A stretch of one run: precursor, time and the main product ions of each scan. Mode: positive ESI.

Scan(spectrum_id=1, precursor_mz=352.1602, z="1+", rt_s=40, ms2=[(104.107, 100), (352.160, 77), (132.102, 22), (86.097, 4)])

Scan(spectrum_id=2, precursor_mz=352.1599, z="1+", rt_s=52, ms2=[(104.107, 100), (352.160, 74), (132.102, 22)])

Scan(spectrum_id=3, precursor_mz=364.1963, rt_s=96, ms2=[(104.107, 100), (364.196, 78), (132.102, 22), (86.097, 4)])

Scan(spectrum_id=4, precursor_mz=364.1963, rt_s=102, ms2=[(104.107, 100), (364.196, 79), (132.102, 21), (86.097, 4)])

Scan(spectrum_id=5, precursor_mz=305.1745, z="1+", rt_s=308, ms2=[(305.174, 100), (81.070, 87), (109.065, 80), (105.070, 77), (93.070, 70), (79.055, 69), (95.050, 67), (117.070, 62), (91.055, 61), (131.086, 61), (287.165, 55), (145.101, 54), (97.065, 53), (119.086, 52), (107.049, 51), (121.065, 49), (95.086, 46), (143.086, 44), (107.086, 44), (133.101, 42), (137.096, 42), (129.070, 41), (123.081, 40), (135.081, 39), (159.081, 39), (157.101, 37), (149.096, 36), (287.128, 36)])

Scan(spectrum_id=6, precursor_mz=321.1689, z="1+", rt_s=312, ms2=[(321.168, 100), (86.097, 33), (95.050, 27), (91.055, 24), (109.065, 24), (93.070, 23), (97.065, 23), (105.070, 23), (79.055, 21), (131.086, 21), (81.070, 21), (303.159, 20), (258.112, 20), (119.086, 20), (121.065, 19), (202.122, 19), (107.086, 18), (107.049, 17), (145.101, 16), (133.101, 16), (133.065, 16), (147.081, 16), (123.081, 15), (117.070, 15), (81.034, 14), (161.096, 14), (303.122, 14), (135.081, 14)])

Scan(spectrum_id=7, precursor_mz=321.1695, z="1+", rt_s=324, ms2=[(321.168, 100), (109.065, 25), (93.070, 24), (303.159, 24), (95.050, 23), (91.055, 23), (79.055, 22), (105.070, 22), (119.086, 19), (81.071, 19), (145.101, 19), (131.086, 18), (121.065, 18), (117.070, 18), (86.097, 18), (107.086, 16), (135.081, 16), (107.050, 16), (149.096, 15), (123.081, 15), (147.080, 15), (133.101, 15), (95.086, 15), (97.065, 14), (143.085, 14), (159.080, 13), (121.101, 13), (133.065, 13)])

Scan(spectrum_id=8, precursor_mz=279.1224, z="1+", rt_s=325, ms2=[(279.121, 100), (145.101, 55), (209.117, 50), (251.128, 49), (123.044, 47), (191.107, 47), (261.149, 45), (119.086, 40), (131.086, 38), (105.070, 38), (243.138, 37), (125.023, 36), (109.065, 36), (95.050, 34), (219.101, 33), (93.070, 33), (81.070, 32), (107.086, 32), (91.055, 31), (120.081, 31), (79.055, 30), (173.096, 29), (121.065, 28), (261.112, 27), (95.086, 27), (121.101, 26), (159.117, 26), (133.101, 26)])

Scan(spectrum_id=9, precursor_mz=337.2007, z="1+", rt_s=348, ms2=[(337.199, 100), (107.086, 66), (95.050, 54), (149.096, 52), (99.045, 51), (109.065, 50), (277.143, 48), (93.070, 47), (131.086, 47), (319.153, 47), (145.101, 47), (137.060, 46), (81.071, 42), (79.055, 39), (119.086, 39), (121.101, 37), (105.070, 37), (91.055, 36), (277.105, 35), (175.112, 35), (143.086, 33), (123.081, 33), (133.101, 31), (121.065, 30), (97.065, 29), (95.086, 29), (193.122, 28), (151.075, 27)])

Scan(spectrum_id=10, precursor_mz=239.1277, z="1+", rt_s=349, ms2=[(239.126, 100), (107.086, 90), (137.060, 82), (83.086, 78), (179.107, 74), (161.096, 73), (221.117, 71), (111.081, 68), (133.101, 66), (109.065, 65), (203.107, 63), (93.070, 63), (125.096, 58), (197.117, 58), (123.081, 57), (175.112, 57), (119.086, 55), (95.086, 52), (109.102, 51), (137.096, 51), (181.086, 49), (85.029, 48), (95.050, 48), (81.070, 47), (105.070, 46), (79.055, 45), (91.055, 44), (97.065, 43)])

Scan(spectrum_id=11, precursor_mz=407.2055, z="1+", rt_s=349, ms2=[(407.203, 100), (86.097, 22), (95.050, 17), (109.065, 17), (91.055, 17), (105.070, 16), (119.086, 16), (93.070, 16), (131.086, 15), (389.195, 14), (81.070, 14), (79.055, 14), (107.050, 14), (121.065, 13), (107.086, 12), (117.070, 11), (147.080, 11), (135.081, 11), (149.096, 11), (95.086, 11), (145.101, 11), (120.081, 11), (129.070, 10), (145.063, 10), (133.065, 9), (143.086, 9), (133.101, 9), (161.096, 9)])

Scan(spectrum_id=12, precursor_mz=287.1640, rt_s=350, ms2=[(287.164, 100), (231.101, 42), (269.154, 40), (86.097, 38), (131.086, 33), (91.055, 30), (93.070, 29), (105.070, 29), (81.070, 28), (119.086, 24), (145.101, 24), (95.050, 23), (107.086, 22), (79.055, 22), (95.086, 22), (133.101, 21), (109.065, 21), (117.070, 20), (129.070, 20), (143.086, 20), (121.065, 18), (213.091, 18), (159.117, 17), (81.034, 17), (215.107, 17), (155.085, 17), (107.050, 16), (159.080, 16)])

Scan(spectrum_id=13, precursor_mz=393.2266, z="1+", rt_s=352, ms2=[(393.225, 100), (86.097, 43), (93.070, 37), (131.086, 36), (81.070, 36), (95.050, 36), (105.070, 35), (109.065, 35), (91.055, 33), (119.086, 31), (79.055, 31), (95.086, 29), (97.065, 28), (107.050, 27), (107.086, 27), (143.086, 26), (145.101, 26), (375.215, 26), (117.070, 25), (133.101, 24), (129.070, 23), (147.080, 23), (121.065, 23), (135.080, 22), (123.081, 21), (149.096, 20), (133.065, 19), (169.101, 19)])

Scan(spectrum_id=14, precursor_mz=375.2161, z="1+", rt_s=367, ms2=[(375.216, 100), (105.070, 55), (131.086, 51), (93.070, 50), (81.070, 48), (91.055, 47), (109.065, 46), (119.086, 43), (79.055, 43), (145.101, 39), (95.050, 39), (107.086, 39), (117.070, 36), (95.086, 35), (133.101, 35), (135.081, 32), (149.096, 31), (107.050, 31), (129.070, 30), (143.086, 29), (147.080, 28), (157.101, 27), (121.065, 27), (159.117, 26), (161.096, 26), (123.081, 25), (121.101, 25), (169.101, 25)])

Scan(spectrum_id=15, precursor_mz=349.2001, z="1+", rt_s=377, ms2=[(349.199, 100), (93.070, 25), (81.071, 24), (109.065, 22), (105.070, 21), (121.065, 19), (91.055, 19), (119.086, 19), (131.086, 19), (79.055, 18), (107.086, 18), (95.086, 17), (95.050, 17), (145.101, 17), (133.101, 15), (331.190, 15), (107.050, 14), (149.096, 13), (97.065, 13), (117.070, 13), (143.085, 13), (121.101, 12), (157.101, 12), (135.080, 12), (123.081, 12), (129.070, 11), (161.096, 11), (109.101, 11)])

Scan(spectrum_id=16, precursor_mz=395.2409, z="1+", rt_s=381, ms2=[(395.242, 100), (93.070, 11), (81.071, 11), (119.086, 9), (91.055, 9), (107.086, 9), (79.055, 8), (105.070, 8), (133.101, 8), (109.065, 8), (131.086, 8), (95.050, 8), (145.101, 7), (95.086, 7), (123.081, 6), (135.080, 6), (117.070, 6), (121.065, 6), (107.050, 6), (97.065, 6), (147.080, 5), (121.101, 5), (125.096, 5), (143.086, 5), (159.117, 5), (109.101, 5), (129.070, 5), (161.096, 5)])

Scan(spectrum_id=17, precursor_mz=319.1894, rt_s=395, ms2=[(319.188, 100), (93.070, 24), (81.070, 23), (105.070, 22), (109.065, 22), (119.086, 22), (131.086, 22), (301.179, 20), (107.086, 20), (95.086, 18), (91.055, 18), (145.101, 18), (95.050, 18), (79.055, 17), (133.101, 15), (135.081, 14), (117.070, 14), (147.080, 14), (121.101, 13), (149.096, 13), (143.086, 13), (157.101, 12), (121.065, 12), (123.081, 11), (107.050, 11), (97.065, 11), (147.117, 11), (159.117, 11)])

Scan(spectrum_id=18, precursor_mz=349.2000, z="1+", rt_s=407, ms2=[(349.198, 100), (93.070, 21), (81.070, 20), (123.081, 20), (105.070, 19), (119.086, 18), (109.065, 17), (79.055, 17), (131.086, 17), (107.086, 16), (331.189, 16), (91.055, 15), (145.101, 15), (95.086, 15), (147.080, 13), (95.050, 13), (109.101, 12), (149.096, 12), (121.065, 12), (133.101, 12), (135.080, 12), (147.117, 11), (313.179, 11), (97.065, 11), (121.101, 11), (143.086, 11), (117.070, 11), (161.096, 10)])

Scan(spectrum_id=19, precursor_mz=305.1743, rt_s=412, ms2=[(305.173, 100), (93.070, 40), (81.070, 39), (119.086, 37), (131.086, 35), (105.070, 35), (107.086, 34), (91.055, 34), (287.164, 31), (109.065, 31), (145.101, 30), (79.055, 29), (95.086, 27), (133.101, 27), (95.050, 25), (121.065, 23), (117.070, 23), (249.076, 23), (147.117, 23), (143.086, 22), (121.101, 21), (157.101, 21), (135.081, 21), (129.070, 20), (159.117, 20), (149.096, 20), (109.101, 20), (287.128, 20)])

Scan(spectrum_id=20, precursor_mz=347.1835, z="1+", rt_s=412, ms2=[(347.183, 100), (93.070, 21), (81.070, 19), (107.086, 18), (105.070, 18), (119.086, 18), (145.101, 17), (109.065, 16), (131.086, 16), (91.055, 16), (79.055, 15), (95.086, 15), (329.174, 14), (133.101, 14), (95.050, 12), (117.070, 12), (121.065, 12), (143.085, 12), (161.096, 11), (147.080, 11), (149.096, 11), (107.049, 11), (147.117, 10), (157.101, 10), (121.101, 10), (129.070, 10), (135.080, 10), (159.117, 9)])

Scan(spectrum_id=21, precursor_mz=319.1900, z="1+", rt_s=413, ms2=[(319.189, 100), (105.070, 45), (93.070, 44), (81.070, 41), (107.086, 39), (131.086, 38), (119.086, 37), (145.101, 36), (91.055, 34), (95.086, 33), (133.101, 30), (109.065, 30), (95.050, 29), (79.055, 29), (301.179, 28), (159.117, 26), (135.081, 25), (121.101, 25), (157.101, 25), (143.086, 25), (117.070, 25), (149.096, 24), (171.117, 22), (121.065, 21), (147.117, 20), (133.065, 20), (123.081, 20), (169.101, 20)])

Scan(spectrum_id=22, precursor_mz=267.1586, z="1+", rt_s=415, ms2=[(231.138, 100), (249.148, 99), (127.039, 94), (123.081, 91), (119.086, 81), (267.158, 81), (107.086, 80), (109.065, 79), (105.070, 79), (151.075, 78), (93.070, 76), (81.070, 74), (171.117, 73), (189.127, 68), (95.086, 67), (121.101, 64), (109.101, 63), (133.101, 56), (185.132, 53), (145.101, 53), (131.086, 49), (147.080, 49), (95.050, 49), (79.055, 49), (91.055, 48), (135.080, 47), (99.044, 47), (147.117, 46)])

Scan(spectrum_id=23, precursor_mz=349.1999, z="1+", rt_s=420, ms2=[(349.198, 100), (81.070, 29), (93.070, 24), (109.065, 23), (105.070, 22), (119.086, 21), (107.086, 21), (131.086, 21), (91.055, 19), (145.101, 19), (79.055, 18), (95.086, 18), (121.065, 17), (133.101, 17), (95.050, 16), (123.081, 15), (331.189, 15), (107.049, 14), (149.096, 14), (121.101, 14), (143.086, 13), (147.117, 13), (135.080, 13), (147.080, 13), (117.070, 13), (161.096, 13), (157.101, 12), (159.117, 12)])

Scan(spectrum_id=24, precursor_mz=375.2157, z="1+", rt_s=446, ms2=[(375.214, 100), (105.070, 32), (93.070, 32), (81.070, 31), (91.055, 31), (119.086, 29), (131.086, 28), (109.065, 28), (357.205, 27), (79.055, 27), (107.086, 27), (95.086, 25), (133.101, 25), (145.101, 25), (95.050, 24), (117.070, 21), (143.085, 20), (121.101, 18), (149.096, 17), (107.049, 17), (157.101, 17), (135.080, 17), (123.081, 17), (129.070, 17), (121.065, 16), (147.117, 16), (171.117, 16), (147.080, 16)])

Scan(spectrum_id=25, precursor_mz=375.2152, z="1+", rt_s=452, ms2=[(375.214, 100), (357.205, 11), (105.070, 11), (81.070, 10), (93.070, 10), (109.065, 9), (91.055, 9), (131.086, 9), (107.086, 8), (145.101, 8), (79.055, 8), (119.086, 8), (95.086, 7), (133.101, 7), (95.050, 7), (121.101, 6), (143.086, 6), (149.096, 6), (129.070, 6), (159.117, 6), (123.081, 6), (147.080, 6), (117.070, 5), (135.080, 5), (157.101, 5), (107.049, 5), (121.065, 5), (171.117, 5)])

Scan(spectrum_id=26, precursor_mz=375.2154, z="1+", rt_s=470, ms2=[(375.215, 100), (105.070, 16), (357.205, 16), (119.086, 16), (93.070, 15), (81.070, 15), (131.086, 15), (107.086, 14), (145.101, 14), (109.065, 13), (91.055, 13), (79.055, 12), (133.101, 12), (95.086, 12), (95.050, 12), (143.086, 10), (117.070, 10), (121.101, 10), (107.050, 10), (121.065, 10), (135.080, 9), (129.070, 9), (147.080, 9), (157.101, 8), (149.096, 8), (123.081, 8), (159.117, 8), (147.117, 8)])

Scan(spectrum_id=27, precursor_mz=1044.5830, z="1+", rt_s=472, ms2=[(1044.583, 100), (95.086, 17), (104.107, 16), (91.055, 14), (95.050, 13), (135.080, 11), (79.055, 11), (107.086, 11), (93.070, 11), (105.070, 11), (81.071, 10), (114.067, 10), (121.101, 9), (1026.572, 8), (149.096, 8), (147.081, 8), (604.051, 8), (121.065, 7), (119.087, 7), (107.050, 7), (181.122, 7), (97.065, 6), (112.088, 6), (129.070, 6), (81.034, 6), (109.065, 6), (175.112, 6), (145.101, 6)])

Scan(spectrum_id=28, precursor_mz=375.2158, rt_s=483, ms2=[(375.214, 100), (81.071, 42), (105.070, 41), (93.070, 41), (131.086, 40), (119.086, 36), (95.086, 36), (91.055, 35), (107.086, 34), (109.065, 34), (145.101, 34), (133.101, 31), (79.055, 30), (95.050, 30), (135.080, 26), (117.070, 26), (357.205, 25), (149.096, 25), (129.070, 24), (143.086, 24), (157.101, 23), (147.117, 22), (159.117, 22), (121.101, 22), (107.050, 21), (109.102, 21), (123.081, 20), (97.065, 20)])

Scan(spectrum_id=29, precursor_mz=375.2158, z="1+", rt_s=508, ms2=[(375.214, 100), (93.070, 28), (81.070, 27), (105.070, 25), (119.086, 23), (95.086, 23), (107.086, 22), (145.101, 22), (91.055, 21), (109.065, 21), (131.086, 21), (79.055, 19), (357.205, 19), (133.101, 17), (123.081, 16), (95.050, 15), (121.101, 14), (135.081, 14), (143.086, 14), (117.070, 14), (159.117, 13), (157.101, 13), (147.117, 13), (109.101, 12), (129.070, 12), (149.096, 11), (107.049, 11), (147.080, 11)])

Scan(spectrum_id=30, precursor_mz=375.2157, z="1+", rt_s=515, ms2=[(375.214, 100), (93.070, 29), (119.086, 28), (81.070, 27), (105.070, 27), (357.205, 25), (109.065, 24), (95.086, 24), (107.086, 23), (91.055, 23), (131.086, 22), (145.101, 20), (79.055, 19), (133.101, 19), (95.050, 19), (123.081, 19), (147.117, 16), (149.096, 16), (135.081, 15), (143.086, 15), (109.102, 15), (117.070, 15), (159.117, 15), (121.101, 15), (83.050, 15), (157.101, 14), (129.070, 14), (147.081, 13)])

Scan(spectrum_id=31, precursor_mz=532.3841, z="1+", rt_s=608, ms2=[(104.107, 100), (532.384, 85), (132.102, 20)])

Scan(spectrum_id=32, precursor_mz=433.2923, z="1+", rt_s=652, ms2=[(369.240, 100), (433.292, 59), (401.266, 35)])

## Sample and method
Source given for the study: environmental samples
Acquired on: Q Exactive
This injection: material: seawater dissolved organic matter; setting: sea foam; extract: PPL solid-phase extraction
Dataset: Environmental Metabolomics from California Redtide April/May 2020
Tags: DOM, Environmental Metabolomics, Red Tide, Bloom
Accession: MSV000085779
